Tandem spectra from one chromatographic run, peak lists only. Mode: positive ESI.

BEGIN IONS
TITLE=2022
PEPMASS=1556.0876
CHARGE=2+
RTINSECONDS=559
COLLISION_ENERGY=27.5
224.920 17
263.625 17
459.809 24
575.504 27
597.490 99
623.508 81
721.479 35
747.498 64
780.554 100
781.562 60
806.572 57
807.580 30
1079.775 26
1620.875 26
2241.173 34
END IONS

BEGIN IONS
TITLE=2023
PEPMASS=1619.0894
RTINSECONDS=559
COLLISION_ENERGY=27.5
125.000 4
139.876 3
142.583 3
145.706 3
146.983 25
146.991 4
147.342 3
179.062 4
184.074 100
234.052 5
242.409 5
266.511 5
392.051 7
411.441 6
422.252 6
521.981 5
575.504 10
597.489 21
623.505 13
642.307 6
721.478 15
780.558 12
806.577 8
END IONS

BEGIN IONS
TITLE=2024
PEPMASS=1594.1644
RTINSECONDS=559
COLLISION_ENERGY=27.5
146.982 27
175.562 2
182.861 3
184.074 100
184.373 2
185.077 10
198.089 5
261.515 3
267.963 3
277.285 3
334.962 3
575.511 5
597.486 22
601.515 4
618.643 4
623.503 15
624.508 11
721.484 8
747.489 8
748.262 4
780.555 13
781.564 6
806.576 10
END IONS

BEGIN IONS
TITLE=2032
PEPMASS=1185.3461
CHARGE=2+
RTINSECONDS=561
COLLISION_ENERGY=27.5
198.089 5
465.240 7
575.507 13
576.512 3
597.488 51
598.490 13
599.498 2
601.520 20
602.523 6
621.491 4
623.503 100
624.507 32
625.508 2
721.480 30
722.484 10
745.477 2
747.495 57
748.499 22
749.503 2
780.554 33
781.557 12
782.565 3
804.563 2
806.570 65
807.571 21
END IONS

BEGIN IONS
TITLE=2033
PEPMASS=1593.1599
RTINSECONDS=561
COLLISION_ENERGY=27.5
125.000 3
146.982 20
184.074 100
185.077 4
198.089 3
265.576 2
319.699 2
597.489 5
601.527 3
603.531 3
623.508 13
624.504 10
625.518 6
687.138 3
721.474 2
722.479 3
747.490 5
748.502 8
749.506 3
780.556 7
806.574 7
807.578 6
808.576 3
934.455 3
1404.110 3
END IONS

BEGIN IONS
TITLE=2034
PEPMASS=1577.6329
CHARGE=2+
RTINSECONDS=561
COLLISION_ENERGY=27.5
235.938 4
237.609 4
263.465 4
269.047 4
347.289 4
369.959 5
575.509 10
597.485 38
598.493 20
601.522 18
621.491 7
623.503 100
624.508 37
625.522 7
721.475 26
722.485 11
747.495 72
748.491 25
780.559 43
781.562 14
806.570 83
807.576 32
1015.974 6
1930.388 7
END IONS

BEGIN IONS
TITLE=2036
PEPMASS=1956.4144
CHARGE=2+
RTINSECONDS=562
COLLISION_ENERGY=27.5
308.462 6
490.156 7
506.837 7
575.510 8
597.488 52
598.495 19
601.521 11
621.492 9
623.503 70
624.506 10
721.484 48
722.489 14
747.493 53
748.499 14
780.553 88
781.559 22
804.560 14
806.567 100
807.575 25
1197.706 10
END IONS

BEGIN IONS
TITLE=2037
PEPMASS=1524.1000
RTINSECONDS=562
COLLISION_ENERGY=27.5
125.000 2
146.982 2
184.074 100
405.585 2
758.708 3
END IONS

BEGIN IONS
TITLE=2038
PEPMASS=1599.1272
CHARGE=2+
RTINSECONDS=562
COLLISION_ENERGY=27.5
219.580 9
318.307 10
564.666 12
575.505 21
597.487 78
598.491 27
601.519 14
623.506 75
624.508 40
712.009 11
721.478 57
722.483 20
747.496 64
748.502 20
780.554 99
781.559 50
806.570 100
807.576 50
833.105 11
1053.925 12
1079.871 12
1241.045 13
1488.448 12
2011.569 15
2304.569 15
END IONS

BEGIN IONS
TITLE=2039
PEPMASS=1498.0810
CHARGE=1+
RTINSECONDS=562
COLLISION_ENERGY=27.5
146.982 7
147.008 4
147.083 5
184.074 100
279.007 5
308.902 5
491.862 6
541.043 5
END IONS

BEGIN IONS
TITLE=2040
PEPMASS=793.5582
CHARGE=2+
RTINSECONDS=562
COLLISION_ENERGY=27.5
146.982 14
154.359 8
172.862 9
184.074 100
185.077 23
191.212 9
197.209 10
247.424 9
253.469 11
263.282 12
264.064 12
311.057 10
335.697 11
610.498 28
762.957 15
1460.615 16
END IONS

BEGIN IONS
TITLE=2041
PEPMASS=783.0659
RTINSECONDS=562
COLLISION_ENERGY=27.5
86.097 6
91.949 3
146.982 3
184.074 100
END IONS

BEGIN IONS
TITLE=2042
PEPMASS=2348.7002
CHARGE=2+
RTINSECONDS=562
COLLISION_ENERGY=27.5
369.326 13
409.504 12
597.490 48
598.497 15
614.677 19
623.504 82
721.481 49
747.498 42
780.558 79
806.574 100
807.570 17
3465.259 23
3769.110 21
END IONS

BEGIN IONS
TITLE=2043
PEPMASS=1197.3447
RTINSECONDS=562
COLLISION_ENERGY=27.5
86.097 36
91.953 87
124.161 17
146.982 100
262.275 17
326.345 22
334.237 16
401.755 16
419.025 18
597.484 29
621.478 21
623.497 51
647.503 23
END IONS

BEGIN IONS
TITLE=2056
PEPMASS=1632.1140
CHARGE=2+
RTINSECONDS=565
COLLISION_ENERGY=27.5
597.485 66
601.526 15
606.494 11
623.506 55
644.302 10
721.482 46
747.500 40
780.554 100
806.570 78
816.721 9
1197.348 11
1295.715 14
1564.130 19
1969.091 12
2064.287 14
END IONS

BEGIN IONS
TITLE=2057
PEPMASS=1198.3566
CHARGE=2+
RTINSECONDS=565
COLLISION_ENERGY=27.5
185.032 6
212.044 7
300.627 6
483.240 8
597.485 16
598.493 13
601.522 20
601.673 7
621.492 11
623.504 100
624.505 19
647.505 20
648.501 9
651.449 8
715.201 10
721.481 12
747.500 59
748.506 18
780.550 9
781.570 11
805.549 10
806.568 61
807.577 19
988.943 8
END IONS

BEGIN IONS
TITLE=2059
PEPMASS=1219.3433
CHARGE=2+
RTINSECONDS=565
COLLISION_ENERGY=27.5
278.352 12
363.288 11
415.376 13
422.061 12
461.546 12
499.181 12
538.327 14
597.486 69
601.520 16
623.501 100
691.972 15
721.482 36
747.498 54
780.556 59
781.541 15
806.564 71
807.580 23
1759.045 16
2070.912 19
END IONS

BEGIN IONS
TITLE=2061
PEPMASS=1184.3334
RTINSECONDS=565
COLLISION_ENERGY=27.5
86.097 41
91.949 79
93.982 24
146.982 100
248.280 29
314.732 27
341.016 26
597.489 60
621.489 40
747.488 39
1088.824 36
END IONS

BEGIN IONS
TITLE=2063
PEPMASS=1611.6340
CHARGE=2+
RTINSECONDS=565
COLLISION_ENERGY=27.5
269.624 20
476.524 27
597.492 51
623.507 100
721.482 50
747.501 45
780.559 56
806.573 66
1512.605 30
2193.596 35
END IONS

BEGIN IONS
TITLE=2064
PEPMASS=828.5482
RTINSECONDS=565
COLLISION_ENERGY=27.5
79.091 16
86.097 52
91.066 17
91.949 37
91.955 30
105.865 19
146.982 75
184.074 51
289.881 20
342.113 17
587.695 19
625.875 18
645.489 100
730.439 18
END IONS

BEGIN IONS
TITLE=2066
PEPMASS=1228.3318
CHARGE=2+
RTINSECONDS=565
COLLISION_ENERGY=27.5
204.960 26
349.952 27
419.246 29
495.873 31
508.074 47
532.602 32
597.489 58
598.491 46
623.505 100
718.692 39
721.485 81
722.478 40
747.500 71
780.558 77
781.559 58
806.572 56
866.947 35
1167.317 38
1183.997 38
1252.156 38
1495.770 40
1496.143 50
END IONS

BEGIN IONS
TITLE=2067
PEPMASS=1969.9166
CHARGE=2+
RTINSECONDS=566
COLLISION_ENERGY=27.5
291.712 36
309.042 31
358.835 42
417.300 42
448.292 45
501.381 52
597.487 50
623.503 100
747.495 79
780.549 70
806.583 66
1468.722 56
1772.299 65
1920.376 56
END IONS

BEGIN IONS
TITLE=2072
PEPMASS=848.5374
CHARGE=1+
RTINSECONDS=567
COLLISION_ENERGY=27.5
86.097 33
91.954 3
146.982 100
184.075 5
188.009 2
465.240 5
575.505 25
597.488 85
721.481 36
780.554 24
END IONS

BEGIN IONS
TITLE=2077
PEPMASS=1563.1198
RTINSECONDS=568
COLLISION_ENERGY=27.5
123.770 17
127.332 17
138.328 18
138.354 20
146.982 100
155.186 16
175.657 18
184.073 25
255.922 20
297.747 23
377.667 24
502.134 25
597.488 69
598.490 36
615.678 30
621.487 81
623.509 32
780.559 75
781.560 44
806.571 33
861.854 29
989.916 28
1063.756 34
1136.212 30
1535.345 33
END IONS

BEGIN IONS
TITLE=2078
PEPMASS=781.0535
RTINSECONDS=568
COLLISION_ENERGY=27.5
57.070 2
67.055 2
71.086 3
81.070 3
86.097 30
91.948 3
91.954 7
95.086 4
109.101 3
146.982 100
465.239 3
575.505 17
576.506 4
597.488 43
598.493 8
721.482 9
END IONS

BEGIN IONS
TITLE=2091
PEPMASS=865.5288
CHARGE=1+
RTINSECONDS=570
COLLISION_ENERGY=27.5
86.097 40
91.948 16
91.954 28
146.982 100
201.149 14
575.508 25
578.434 15
597.484 94
624.502 18
682.543 38
721.479 29
780.551 23
END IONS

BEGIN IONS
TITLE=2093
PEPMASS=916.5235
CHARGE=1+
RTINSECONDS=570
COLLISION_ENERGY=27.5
86.097 41
91.952 46
146.982 100
532.297 13
575.503 25
597.487 71
721.478 36
732.743 10
780.548 40
END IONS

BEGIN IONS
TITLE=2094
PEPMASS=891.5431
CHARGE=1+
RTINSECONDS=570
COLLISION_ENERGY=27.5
86.097 33
91.951 75
146.982 100
212.985 14
231.112 16
551.796 17
623.502 88
708.555 23
747.497 28
END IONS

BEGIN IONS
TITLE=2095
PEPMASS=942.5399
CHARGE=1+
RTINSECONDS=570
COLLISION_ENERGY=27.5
70.920 11
86.097 38
91.950 100
91.956 33
113.076 15
146.982 78
311.834 14
416.044 16
601.521 24
623.505 82
747.492 47
806.564 24
END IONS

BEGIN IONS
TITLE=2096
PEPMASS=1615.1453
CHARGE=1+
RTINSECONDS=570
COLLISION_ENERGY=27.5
116.949 19
120.390 19
126.323 19
146.982 89
238.485 29
335.286 37
345.836 33
394.012 37
456.583 36
597.491 65
623.506 46
647.505 100
648.511 47
749.367 41
END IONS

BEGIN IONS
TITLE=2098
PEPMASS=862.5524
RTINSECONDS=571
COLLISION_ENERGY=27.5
76.920 21
86.097 43
91.953 87
146.982 100
184.074 59
438.065 21
575.502 23
582.239 23
597.485 82
721.471 52
780.558 30
END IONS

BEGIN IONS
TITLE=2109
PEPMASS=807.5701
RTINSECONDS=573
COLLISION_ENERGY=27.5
71.073 2
81.070 3
86.097 28
87.100 5
91.948 3
91.954 2
95.086 2
125.000 2
146.982 100
147.986 4
184.074 93
185.077 10
602.525 17
623.504 7
624.506 52
748.502 9
807.571 3
END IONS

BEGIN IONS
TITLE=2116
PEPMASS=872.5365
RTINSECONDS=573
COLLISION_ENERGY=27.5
67.051 18
86.097 20
91.948 42
91.954 51
146.982 27
158.831 19
206.060 20
456.417 18
621.486 100
745.474 28
758.322 20
END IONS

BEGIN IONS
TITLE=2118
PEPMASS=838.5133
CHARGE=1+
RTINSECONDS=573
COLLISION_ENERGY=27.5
91.953 100
146.982 50
184.074 55
217.978 26
465.220 24
492.714 25
597.480 38
721.482 30
779.114 29
END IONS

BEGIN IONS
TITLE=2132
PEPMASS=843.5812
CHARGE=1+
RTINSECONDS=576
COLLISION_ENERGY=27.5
59.967 3
86.097 38
91.952 11
146.982 100
184.074 68
185.078 4
202.912 4
570.550 26
579.038 5
592.532 75
716.525 38
775.595 26
END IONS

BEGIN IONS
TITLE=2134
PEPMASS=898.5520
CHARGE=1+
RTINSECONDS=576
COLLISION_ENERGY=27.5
71.073 5
71.944 4
86.097 24
91.953 24
104.938 3
137.882 4
146.982 43
181.084 4
432.457 4
452.019 4
515.255 5
625.523 9
647.503 100
771.496 34
830.558 14
879.505 4
END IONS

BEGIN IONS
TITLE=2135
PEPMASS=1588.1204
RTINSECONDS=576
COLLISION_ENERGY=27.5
137.004 6
146.003 9
146.982 51
179.789 8
184.074 100
198.089 11
210.647 10
214.706 8
592.532 14
597.489 46
621.485 14
623.506 20
647.504 100
721.480 28
747.497 16
771.501 40
780.557 21
830.574 25
1358.085 18
1479.762 14
END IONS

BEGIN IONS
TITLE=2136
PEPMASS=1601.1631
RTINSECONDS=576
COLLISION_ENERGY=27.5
132.742 8
146.982 16
149.175 10
156.258 10
184.074 100
193.008 11
237.788 12
263.413 13
435.710 15
440.473 18
591.285 16
1388.788 20
END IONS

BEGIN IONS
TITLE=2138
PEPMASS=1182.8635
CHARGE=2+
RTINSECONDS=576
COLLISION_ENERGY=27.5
184.610 27
199.986 25
592.529 72
597.484 40
598.493 43
623.508 100
647.492 45
660.357 33
665.968 44
716.531 51
771.491 47
775.594 50
776.597 38
806.567 68
END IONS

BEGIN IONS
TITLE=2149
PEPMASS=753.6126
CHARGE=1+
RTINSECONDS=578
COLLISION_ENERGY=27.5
86.097 3
184.074 100
END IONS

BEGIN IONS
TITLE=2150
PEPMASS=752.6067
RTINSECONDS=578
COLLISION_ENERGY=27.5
86.097 3
184.074 100
END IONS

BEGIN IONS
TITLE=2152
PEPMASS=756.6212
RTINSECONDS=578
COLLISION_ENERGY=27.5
86.097 4
91.950 2
184.074 100
185.077 34
186.078 27
187.082 4
END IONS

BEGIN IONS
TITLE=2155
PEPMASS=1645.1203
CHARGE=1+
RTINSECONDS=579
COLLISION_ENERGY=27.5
145.778 3
146.516 3
184.074 100
185.077 7
192.937 3
383.596 4
385.426 3
580.240 5
610.841 4
673.259 4
748.620 5
776.059 4
955.613 5
1338.621 6
1417.636 5
END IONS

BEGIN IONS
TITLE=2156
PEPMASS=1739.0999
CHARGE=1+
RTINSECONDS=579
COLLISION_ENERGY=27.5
126.183 6
140.768 8
146.982 12
158.998 9
161.073 7
197.442 8
546.262 12
647.503 100
674.655 13
771.500 37
830.562 15
954.940 15
1034.308 16
END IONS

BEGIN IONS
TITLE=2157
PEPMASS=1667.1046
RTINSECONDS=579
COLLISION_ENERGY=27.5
146.982 75
155.296 19
162.505 16
163.483 16
168.496 15
184.074 100
248.528 19
286.298 22
363.596 23
549.021 26
597.490 88
647.503 52
648.507 33
721.484 45
780.558 47
954.018 28
1023.829 31
1357.657 30
END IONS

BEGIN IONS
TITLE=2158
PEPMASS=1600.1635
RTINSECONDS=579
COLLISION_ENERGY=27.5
110.234 5
137.608 6
137.870 6
146.982 11
158.318 7
184.074 100
214.129 8
251.452 8
260.166 9
364.881 9
566.621 10
647.497 12
649.892 11
751.718 12
END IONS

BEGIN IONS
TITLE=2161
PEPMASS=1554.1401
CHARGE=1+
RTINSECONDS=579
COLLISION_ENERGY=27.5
137.074 5
157.897 6
184.074 100
370.711 7
414.877 6
508.986 9
623.505 8
782.564 9
808.586 10
END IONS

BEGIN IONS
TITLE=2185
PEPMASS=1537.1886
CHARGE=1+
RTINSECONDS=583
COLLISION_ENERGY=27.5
125.000 3
184.074 100
753.612 2
END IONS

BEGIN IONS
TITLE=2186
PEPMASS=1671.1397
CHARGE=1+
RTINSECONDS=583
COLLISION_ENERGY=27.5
125.000 3
184.074 100
784.593 3
END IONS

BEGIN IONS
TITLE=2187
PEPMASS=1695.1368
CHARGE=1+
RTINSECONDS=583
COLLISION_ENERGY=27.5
125.000 4
146.982 10
184.074 100
559.272 2
599.028 2
607.060 2
623.503 13
624.512 9
625.512 4
634.373 3
692.954 2
747.487 4
748.503 5
808.593 3
END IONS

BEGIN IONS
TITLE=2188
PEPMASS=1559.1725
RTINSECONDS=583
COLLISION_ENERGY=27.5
112.868 6
146.982 78
151.415 7
156.187 8
158.046 8
184.074 49
215.548 8
411.888 10
461.991 11
541.218 11
570.547 28
592.531 86
601.521 20
623.502 100
716.528 40
747.503 51
775.597 44
806.576 55
1154.488 13
1239.586 14
1393.633 16
END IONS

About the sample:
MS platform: Thermo Q Exactive Orbitrap
Run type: pooled QC
This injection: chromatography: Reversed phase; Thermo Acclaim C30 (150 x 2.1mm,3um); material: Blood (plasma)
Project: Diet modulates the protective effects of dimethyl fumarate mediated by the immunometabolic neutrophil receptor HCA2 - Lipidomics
